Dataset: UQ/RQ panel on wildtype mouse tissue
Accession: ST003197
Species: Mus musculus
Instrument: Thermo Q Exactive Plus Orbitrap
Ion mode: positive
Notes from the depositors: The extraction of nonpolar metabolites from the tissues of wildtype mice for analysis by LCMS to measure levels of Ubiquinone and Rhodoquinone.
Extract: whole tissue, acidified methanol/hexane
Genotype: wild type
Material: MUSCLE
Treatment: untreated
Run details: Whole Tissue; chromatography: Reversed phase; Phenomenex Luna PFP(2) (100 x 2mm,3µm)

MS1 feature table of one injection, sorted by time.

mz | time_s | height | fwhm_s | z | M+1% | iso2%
840.678 | 533 | 3.4e4 | 2 | - | - | -
947.695 | 533 | 3.3e4 | 1 | - | - | -
880.615 | 533 | 2.9e4 | 2 | - | - | -
727.462 | 533 | 2.6e4 | 2 | - | - | -
701.399 | 534 | 4.6e4 | 2 | - | - | -
864.626 | 534 | 3.0e4 | 7 | - | - | -
609.354 | 534 | 2.2e4 | 2 | - | - | -
970.729 | 534 | 2.2e4 | 4 | - | - | -
903.651 | 534 | 4.3e4 | 2 | - | - | -
888.752 | 534 | 2.4e4 | 2 | - | - | -
955.735 | 534 | 2.9e4 | 3 | - | - | -
825.599 | 535 | 2.7e4 | 1 | - | - | -
629.610 | 535 | 2.1e4 | 1 | - | - | -
967.700 | 535 | 3.0e4 | 5 | - | - | -
930.696 | 535 | 2.5e4 | 1 | - | - | -
820.595 | 535 | 2.3e4 | 1 | - | - | -
786.596 | 535 | 2.3e4 | 2 | - | - | -
777.573 | 535 | 2.6e4 | 16 | - | - | -
900.667 | 535 | 2.5e4 | 3 | - | - | -
753.492 | 535 | 2.0e4 | 1 | - | - | -
863.636 | 535 | 4.6e4 | 3 | - | - | -
815.651 | 535 | 2.2e4 | 1 | - | - | -
693.468 | 536 | 3.2e4 | 18 | - | - | -
959.722 | 536 | 2.3e4 | 1 | 1 | 85 | -
839.668 | 536 | 4.6e4 | 3 | - | - | -
701.413 | 536 | 4.2e4 | 2 | - | - | -
947.737 | 536 | 4.1e4 | 1 | - | - | -
880.752 | 536 | 2.3e4 | 5 | - | - | -
799.581 | 536 | 5.0e4 | 1 | - | - | -
928.714 | 536 | 4.4e4 | 8 | - | - | -
649.446 | 536 | 4.1e4 | 6 | - | - | -
903.633 | 536 | 3.2e4 | 2 | 1 | 70 | -
880.638 | 536 | 3.0e4 | 1 | - | - | -
629.617 | 536 | 2.7e4 | 5 | - | - | -
774.565 | 536 | 2.6e4 | 5 | - | - | -
829.629 | 536 | 2.6e4 | 2 | - | - | -
761.581 | 536 | 2.4e4 | 9 | - | - | -
900.686 | 536 | 2.3e4 | 3 | - | - | -
809.578 | 536 | 2.2e4 | 1 | - | - | -
853.588 | 536 | 2.1e4 | 2 | - | - | -
757.469 | 536 | 4.9e4 | 5 | - | - | -
855.632 | 536 | 4.6e4 | 1 | - | - | -
872.756 | 536 | 4.2e4 | 4 | - | - | -
963.723 | 536 | 3.9e4 | 6 | - | - | -
788.599 | 536 | 3.4e4 | 10 | - | - | -
888.742 | 536 | 3.3e4 | 1 | - | - | -
825.593 | 536 | 3.1e4 | 1 | - | - | -
699.395 | 536 | 2.9e4 | 5 | - | - | -
833.439 | 536 | 2.9e4 | 4 | - | - | -
683.445 | 536 | 2.8e4 | 16 | - | - | -
853.603 | 536 | 2.6e4 | 2 | - | - | -
821.612 | 536 | 2.3e4 | 2 | - | - | -
962.722 | 536 | 2.2e4 | 3 | - | - | -
860.695 | 536 | 2.2e4 | 4 | - | - | -
691.489 | 536 | 2.0e4 | 3 | - | - | -
639.411 | 536 | 2.8e4 | 7 | - | - | -
727.461 | 537 | 2.3e4 | 3 | 1 | 39 | -
851.574 | 537 | 2.2e4 | 2 | - | - | -
815.638 | 537 | 2.9e4 | 2 | 1 | 62 | -
655.490 | 537 | 2.5e4 | 8 | - | - | -
733.544 | 537 | 2.2e4 | 2 | - | - | -
874.805 | 537 | 2.6e4 | 2 | - | - | -
815.658 | 537 | 2.5e4 | 2 | - | - | -
786.592 | 537 | 2.4e4 | 3 | - | - | -
942.731 | 538 | 4.0e4 | 7 | - | - | -
967.700 | 538 | 3.4e4 | 2 | - | - | -
950.683 | 538 | 3.1e4 | 12 | - | - | -
864.622 | 538 | 2.9e4 | 1 | - | - | -
880.636 | 538 | 2.8e4 | 3 | - | - | -
900.660 | 538 | 2.7e4 | 2 | - | - | -
674.500 | 538 | 2.7e4 | 17 | - | - | -
838.618 | 538 | 2.6e4 | 2 | - | - | -
681.491 | 538 | 2.6e4 | 5 | - | - | -
758.460 | 538 | 2.2e4 | 3 | - | - | -
792.549 | 538 | 2.1e4 | 3 | - | - | -
859.690 | 538 | 4.1e4 | 20 | - | - | -
861.617 | 538 | 3.5e4 | 9 | 1 | 67 | -
803.601 | 538 | 2.8e4 | 1 | - | - | -
783.607 | 538 | 2.6e4 | 2 | - | - | -
638.616 | 538 | 2.5e4 | 6 | - | - | -
691.500 | 538 | 2.1e4 | 2 | - | - | -
855.642 | 538 | 5.6e4 | 2 | - | - | -
928.713 | 538 | 4.9e4 | 6 | - | - | -
785.571 | 538 | 4.1e4 | 9 | - | - | -
645.454 | 538 | 4.1e4 | 20 | - | - | -
616.591 | 538 | 4.0e4 | 32 | - | - | -
759.575 | 538 | 3.9e4 | 22 | - | - | -
843.690 | 538 | 3.9e4 | 4 | 1 | 59 | -
811.576 | 538 | 3.7e4 | 4 | - | - | -
671.477 | 538 | 3.5e4 | 2 | - | - | -
825.578 | 538 | 3.5e4 | 5 | - | - | -
969.725 | 538 | 3.5e4 | 19 | 1 | 60 | -
957.708 | 538 | 3.5e4 | 12 | 1 | 50 | 88
793.568 | 538 | 3.2e4 | 4 | - | - | -
955.721 | 538 | 3.2e4 | 2 | - | - | -
837.581 | 538 | 3.1e4 | 1 | - | - | -
853.619 | 538 | 2.7e4 | 2 | - | - | -
648.473 | 538 | 2.7e4 | 11 | - | - | -
798.662 | 538 | 2.6e4 | 3 | - | - | -
688.528 | 538 | 2.5e4 | 12 | - | - | -
853.725 | 538 | 2.5e4 | 2 | - | - | -
833.593 | 538 | 2.3e4 | 14 | - | - | -
748.533 | 538 | 2.3e4 | 2 | - | - | -
823.644 | 538 | 2.3e4 | 1 | - | - | -
769.611 | 538 | 2.2e4 | 1 | - | - | -
842.698 | 538 | 4.6e4 | 42 | - | - | -
797.623 | 538 | 2.7e4 | 2 | - | - | -
821.602 | 538 | 2.4e4 | 2 | - | - | -
788.602 | 538 | 2.8e4 | 3 | 1 | 68 | -
948.720 | 538 | 2.8e4 | 2 | - | - | -
755.556 | 538 | 2.2e4 | 2 | - | - | -
851.581 | 539 | 2.2e4 | 1 | - | - | -
930.680 | 539 | 2.8e4 | 9 | - | - | -
864.629 | 539 | 3.4e4 | 12 | - | - | -
800.574 | 539 | 2.6e4 | 7 | - | - | -
813.610 | 540 | 4.6e4 | 10 | - | - | -
655.391 | 540 | 3.0e4 | 1 | - | - | -
658.510 | 540 | 2.8e4 | 18 | - | - | -
952.698 | 540 | 3.7e4 | 5 | - | - | -
757.446 | 540 | 3.5e4 | 2 | - | - | -
965.716 | 540 | 3.5e4 | 3 | - | - | -
755.566 | 540 | 2.7e4 | 6 | - | - | -
853.720 | 540 | 2.3e4 | 6 | 1 | 74 | -
838.618 | 540 | 2.2e4 | 1 | - | - | -
751.518 | 540 | 2.1e4 | 3 | - | - | -
730.554 | 540 | 2.0e4 | 20 | - | - | -
947.731 | 540 | 5.4e4 | 2 | - | - | -
673.488 | 540 | 4.5e4 | 26 | - | - | -
942.722 | 540 | 4.1e4 | 2 | - | - | -
645.450 | 540 | 4.0e4 | 7 | - | - | -
811.581 | 540 | 4.0e4 | 2 | - | - | -
967.711 | 540 | 3.9e4 | 3 | 1 | 59 | -
757.467 | 540 | 3.8e4 | 1 | - | - | -
829.615 | 540 | 3.8e4 | 2 | - | - | -
902.685 | 540 | 3.7e4 | 4 | - | - | -
821.601 | 540 | 3.0e4 | 1 | - | - | -
836.573 | 540 | 3.0e4 | 32 | - | - | -
877.758 | 540 | 2.7e4 | 7 | - | - | -
971.737 | 540 | 2.7e4 | 4 | - | - | -
830.639 | 540 | 2.5e4 | 9 | - | - | -
973.742 | 540 | 2.4e4 | 1 | 1 | 67 | -
834.442 | 540 | 2.3e4 | 4 | - | - | -
844.702 | 540 | 2.3e4 | 2 | - | - | -
721.491 | 540 | 2.2e4 | 4 | - | - | -
651.450 | 540 | 2.1e4 | 9 | - | - | -
833.424 | 540 | 2.1e4 | 2 | - | - | -
902.698 | 541 | 2.5e4 | 2 | - | - | -
851.600 | 541 | 2.3e4 | 1 | - | - | -
796.535 | 541 | 2.2e4 | 25 | - | - | -
701.412 | 541 | 4.5e4 | 2 | 1 | 57 | -
659.531 | 541 | 2.8e4 | 19 | - | - | -
658.512 | 541 | 2.5e4 | 13 | - | - | -
824.678 | 541 | 2.1e4 | 2 | - | - | -
605.538 | 541 | 2.0e4 | 1 | 1 | 23 | -
796.641 | 541 | 2.2e4 | 3 | - | - | -
853.595 | 541 | 3.1e4 | 4 | - | - | -
800.573 | 542 | 2.8e4 | 9 | - | - | -
904.636 | 542 | 2.4e4 | 3 | - | - | -
948.716 | 542 | 2.3e4 | 3 | - | - | -
809.559 | 542 | 2.4e4 | 1 | 1 | 76 | -
629.611 | 542 | 2.7e4 | 1 | - | - | -
755.561 | 542 | 2.8e4 | 4 | - | - | -
965.729 | 542 | 2.7e4 | 2 | - | - | -
929.678 | 542 | 5.0e4 | 2 | - | - | -
701.400 | 542 | 4.7e4 | 7 | 1 | 43 | -
773.567 | 542 | 4.7e4 | 2 | 1 | 65 | -
947.718 | 542 | 4.6e4 | 3 | - | - | -
890.655 | 542 | 3.8e4 | 9 | - | - | -
671.469 | 542 | 3.7e4 | 22 | - | - | -
965.713 | 542 | 3.5e4 | 2 | - | - | -
942.730 | 542 | 3.4e4 | 5 | - | - | -
847.630 | 542 | 3.2e4 | 5 | - | - | -
900.683 | 542 | 2.9e4 | 3 | - | - | -
963.713 | 542 | 2.9e4 | 1 | 1 | 65 | -
795.614 | 542 | 2.7e4 | 2 | - | - | -
797.567 | 542 | 2.6e4 | 3 | - | - | -
874.806 | 542 | 2.6e4 | 1 | - | - | -
683.446 | 542 | 2.6e4 | 4 | - | - | -
821.612 | 542 | 2.6e4 | 3 | - | - | -
798.675 | 542 | 2.5e4 | 1 | - | - | -
880.637 | 542 | 2.4e4 | 1 | - | - | -
605.530 | 542 | 2.3e4 | 5 | - | - | -
753.506 | 542 | 2.1e4 | 4 | - | - | -
781.601 | 542 | 2.1e4 | 3 | - | - | -
825.579 | 542 | 2.8e4 | 2 | - | - | -
681.491 | 542 | 2.1e4 | 1 | - | - | -
619.439 | 543 | 4.2e4 | 7 | - | - | -
879.750 | 543 | 3.6e4 | 7 | - | - | -
843.715 | 543 | 3.5e4 | 1 | - | - | -
788.598 | 543 | 3.0e4 | 6 | - | - | -
786.590 | 543 | 2.2e4 | 1 | - | - | -
962.728 | 543 | 2.1e4 | 5 | - | - | -
814.645 | 543 | 3.2e4 | 4 | - | - | -
793.569 | 543 | 3.2e4 | 9 | - | - | -
967.690 | 543 | 2.8e4 | 2 | - | - | -
797.620 | 543 | 2.4e4 | 1 | - | - | -
846.621 | 543 | 2.3e4 | 13 | - | - | -
851.600 | 543 | 2.2e4 | 1 | - | - | -
649.441 | 543 | 4.8e4 | 2 | - | - | -
901.687 | 543 | 3.9e4 | 1 | - | - | -
